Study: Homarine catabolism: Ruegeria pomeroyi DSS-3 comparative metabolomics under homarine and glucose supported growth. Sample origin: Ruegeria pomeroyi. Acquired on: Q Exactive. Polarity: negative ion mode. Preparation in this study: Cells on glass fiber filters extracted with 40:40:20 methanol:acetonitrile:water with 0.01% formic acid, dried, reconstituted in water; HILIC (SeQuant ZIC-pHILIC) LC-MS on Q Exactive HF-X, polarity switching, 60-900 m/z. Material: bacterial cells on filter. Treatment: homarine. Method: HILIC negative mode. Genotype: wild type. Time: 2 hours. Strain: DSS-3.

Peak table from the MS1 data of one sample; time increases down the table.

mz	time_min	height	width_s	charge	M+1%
141.0295	19.16	4.1e4	20	-	-
149.0540	19.16	4.1e4	13	-	-
168.0406	19.16	4.0e4	9	-	-
174.0777	19.16	3.5e4	19	-	-
230.1045	19.16	3.5e4	11	-	-
176.0821	19.17	3.6e4	12	-	-
61.0086	19.19	5.2e4	29	-	-
133.9840	19.19	3.4e4	8	-	-
256.8905	19.19	3.2e4	10	-	-
156.0558	19.21	3.2e4	15	-	-
162.0777	19.22	5.3e4	28	-	-
132.0193	19.22	4.6e4	15	-	-
97.0031	19.22	3.3e4	12	-	-
227.2013	19.22	3.2e4	6	-	-
115.0025	19.24	3.8e4	17	-	-
243.1000	19.24	3.3e4	7	-	-
135.0189	19.25	3.4e4	11	-	-
198.9539	19.27	9.4e4	130	-	-
228.0696	19.27	3.4e4	32	-	-
103.0388	19.30	4.9e4	28	-	-
168.0771	19.30	4.1e4	28	-	-
214.0808	19.32	1.2e5	47	-	-
66.0085	19.35	2.1e5	4	-	-
134.9597	19.35	3.9e4	26	-	-
238.9485	19.35	3.6e4	11	-	-
115.0057	19.35	3.4e4	8	-	-
143.0704	19.35	3.3e4	14	-	-
154.0613	19.36	5.3e4	28	-	-
104.0242	19.36	4.4e4	8	-	-
97.0031	19.36	3.3e4	7	-	-
203.0934	19.36	3.3e4	5	-	-
298.9136	19.41	6.9e4	35	-	-
235.1210	19.41	3.3e4	15	-	-
94.0034	19.44	6.1e4	42	-	-
185.0824	19.44	5.1e4	26	-	-
132.0193	19.44	5.0e4	23	-	-
182.0563	19.44	4.3e4	11	-	-
207.0884	19.44	3.5e4	20	-	-
115.0501	19.44	3.3e4	18	-	-
162.0300	19.46	3.7e4	9	-	-
